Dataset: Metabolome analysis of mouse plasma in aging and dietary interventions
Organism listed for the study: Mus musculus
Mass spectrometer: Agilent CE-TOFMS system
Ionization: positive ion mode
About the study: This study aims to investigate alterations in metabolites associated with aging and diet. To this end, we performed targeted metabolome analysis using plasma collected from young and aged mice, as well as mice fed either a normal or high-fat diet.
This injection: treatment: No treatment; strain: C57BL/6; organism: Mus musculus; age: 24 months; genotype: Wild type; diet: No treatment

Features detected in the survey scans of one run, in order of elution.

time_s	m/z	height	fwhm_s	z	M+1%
3059	66.634	4.4e3	6	-	-
3059	67.261	2.8e3	6	-	-
3060	55.037	1.1e4	12	-	-
3060	66.206	1.0e4	6	-	-
3062	67.021	3.2e3	5	-	-
3062	487.365	3.0e3	22	-	-
3063	97.216	2.6e3	5	-	-
3063	66.813	3.8e3	5	-	-
3064	413.330	3.3e3	9	-	-
3065	413.322	3.7e3	15	-	-
3066	135.027	3.3e3	17	-	-
3067	66.432	5.8e3	7	-	-
3067	311.254	4.7e3	9	-	-
3067	66.653	4.7e3	5	-	-
3069	83.149	2.6e3	5	-	-
3069	64.979	2.7e3	6	-	-
3069	125.039	2.7e3	21	-	-
3071	67.002	3.1e3	7	-	-
3073	67.247	2.9e3	5	-	-
3073	487.365	2.9e3	5	-	-
3076	153.031	7.0e3	7	-	-
3077	66.159	1.4e4	11	-	-
3077	487.358	2.9e3	13	-	-
3078	65.995	9.2e3	11	-	-
3078	66.380	6.3e3	4	-	-
3078	311.254	4.6e3	22	-	-
3078	67.166	3.7e3	4	-	-
3079	182.032	3.4e3	23	-	-
3080	67.332	2.6e3	6	-	-
3081	487.365	3.0e3	5	-	-
3082	66.277	7.6e3	5	-	-
3083	355.280	6.5e3	29	-	-
3083	487.358	2.7e3	4	-	-
3084	66.182	1.3e4	8	-	-
3085	66.023	8.8e3	5	-	-
3085	66.770	4.3e3	4	-	-
3085	413.322	3.6e3	23	-	-
3086	297.244	2.8e3	59	-	-
3087	65.967	9.3e3	6	-	-
3087	66.728	4.3e3	6	-	-
3089	67.025	3.2e3	4	-	-
3090	153.030	7.2e3	5	-	-
3090	83.149	2.7e3	19	-	-
3091	133.035	1.3e4	35	-	-
3091	385.290	2.6e3	12	-	-
3091	153.035	6.6e3	4	-	-
3091	355.287	5.2e3	11	-	-
3091	165.007	2.6e3	7	-	-
3092	125.039	3.2e3	108	-	-
3093	67.171	3.8e3	6	-	-
3093	68.022	4.2e3	22	-	-
3096	133.035	1.3e4	3	-	-
3097	135.027	3.4e3	49	-	-
3097	66.959	3.2e3	6	-	-
3097	67.237	3.0e3	5	-	-
3097	55.037	1.0e4	11	-	-
3097	355.280	5.9e3	24	-	-
3098	66.309	7.3e3	6	-	-
3099	311.260	4.4e3	12	-	-
3099	64.018	3.4e3	37	-	-
3101	165.013	2.8e3	9	-	-
3101	65.846	1.2e4	7	-	-
3101	68.075	2.8e3	7	-	-
3101	297.238	2.7e3	5	-	-
3102	66.738	4.1e3	5	-	-
3107	66.898	3.4e3	6	-	-
3107	65.897	1.1e4	5	-	-
3107	97.202	2.7e3	12	-	-
3108	487.365	3.0e3	5	-	-
3109	133.035	1.3e4	15	-	-
3110	83.149	2.7e3	6	-	-
3111	65.790	1.3e4	5	-	-
3111	311.253	4.0e3	8	-	-
3111	355.286	5.6e3	19	-	-
3111	182.037	2.8e3	9	-	-
3114	66.530	5.2e3	4	-	-
3114	413.330	3.3e3	7	-	-
3115	487.365	2.7e3	7	-	-
3117	55.037	1.1e4	19	-	-
3117	153.035	6.8e3	11	-	-
3117	311.260	4.7e3	11	-	-
3118	68.022	4.1e3	23	-	-
3119	297.244	2.7e3	21	-	-
3119	183.210	2.7e3	5	-	-
3121	67.214	3.2e3	7	-	-
3121	83.149	2.6e3	6	-	-
3122	413.322	3.5e3	28	-	-
3123	153.031	7.3e3	9	-	-
3123	66.766	3.9e3	4	-	-
3123	64.022	3.1e3	7	-	-
3124	66.657	4.5e3	7	-	-
3126	66.333	6.5e3	6	-	-
3126	64.975	2.8e3	3	-	-
3127	413.330	3.3e3	13	-	-
3127	67.020	3.2e3	7	-	-
3129	153.035	6.6e3	16	-	-
3131	93.053	4.9e3	16	-	-
3133	311.260	4.6e3	11	-	-
3134	66.389	6.3e3	3	-	-
3135	64.022	3.3e3	15	-	-
